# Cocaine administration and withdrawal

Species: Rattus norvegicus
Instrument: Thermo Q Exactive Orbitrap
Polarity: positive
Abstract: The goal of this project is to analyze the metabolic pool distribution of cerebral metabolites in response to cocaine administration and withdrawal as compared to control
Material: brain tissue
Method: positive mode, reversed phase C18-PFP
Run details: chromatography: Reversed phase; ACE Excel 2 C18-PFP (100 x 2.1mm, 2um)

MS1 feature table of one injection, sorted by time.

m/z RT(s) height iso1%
287.1 154 3.1e4 -
291.2 154 2.9e4 -
778.7 154 2.9e4 -
393.2 154 2.8e4 -
325.2 154 2.8e4 -
531.6 155 1.1e5 27
585.7 155 8.3e4 -
591.5 155 4.1e4 -
711.0 155 7.4e4 -
947.5 155 7.3e4 59
399.0 155 7.2e4 -
584.9 155 5.7e4 -
524.0 155 5.6e4 -
158.2 155 4.9e4 -
908.6 155 4.8e4 -
454.5 155 4.1e4 -
445.3 155 2.8e4 -
194.1 156 1.0e5 -
174.2 156 3.0e4 -
453.8 156 1.2e5 -
333.2 156 7.5e4 -
663.3 156 3.6e4 -
192.1 156 3.1e4 -
712.1 156 9.5e4 -
755.8 156 9.0e4 -
311.3 156 6.4e4 -
717.9 156 5.5e4 -
312.3 156 5.2e4 -
80.3 156 3.3e4 -
228.2 156 2.9e4 -
611.2 156 2.8e4 -
717.4 157 1.1e5 -
195.1 157 8.3e4 -
427.3 157 5.1e4 -
911.2 157 4.6e4 38
808.4 157 3.1e4 -
515.0 157 3.0e4 -
581.9 157 2.8e4 -
690.9 157 6.9e4 50
775.4 157 6.6e4 49
720.1 157 4.9e4 -
600.4 157 4.6e4 -
852.9 157 4.3e4 63
520.3 157 4.3e4 -
209.1 157 4.2e4 -
569.7 158 1.1e5 27
725.5 158 8.9e4 -
526.4 158 6.8e4 -
595.4 158 6.0e4 -
327.2 158 4.1e4 -
349.3 158 3.5e4 -
966.4 158 3.4e4 42
622.9 158 3.1e4 -
552.9 158 2.8e4 -
725.1 158 9.5e4 -
580.5 158 8.3e4 32
627.5 158 7.0e4 -
929.3 158 3.3e4 -
373.1 158 3.0e4 -
872.1 158 2.9e4 -
375.1 158 8.8e4 30
580.0 158 5.1e4 -
210.0 158 3.7e4 -
671.1 158 2.7e4 -
784.6 159 7.6e4 -
724.8 159 5.5e4 -
502.4 159 5.1e4 51
224.1 159 4.1e4 -
785.2 159 4.0e4 -
757.1 159 5.9e4 32
488.7 159 3.5e4 -
161.1 159 2.8e4 -
212.2 160 5.5e4 -
403.1 160 4.1e4 -
143.2 160 3.7e4 -
488.5 160 3.7e4 -
764.9 160 3.1e4 -
251.1 160 8.7e4 23
563.8 160 8.5e4 -
267.9 160 8.2e4 28
751.2 160 4.8e4 -
565.4 160 4.0e4 -
597.9 160 5.1e4 -
99.1 160 3.0e4 -
587.9 160 2.9e4 -
785.7 160 2.8e4 -
857.0 161 6.4e4 -
331.0 161 3.1e4 -
451.8 161 9.0e4 -
851.2 161 5.5e4 -
349.8 161 5.2e4 -
460.7 161 4.0e4 39
261.0 161 3.5e4 -
532.5 161 3.0e4 -
384.0 161 2.9e4 -
999.6 161 2.9e4 -
463.9 161 2.7e4 -
259.8 162 9.9e4 -
154.2 162 9.5e4 -
347.8 162 9.1e4 38
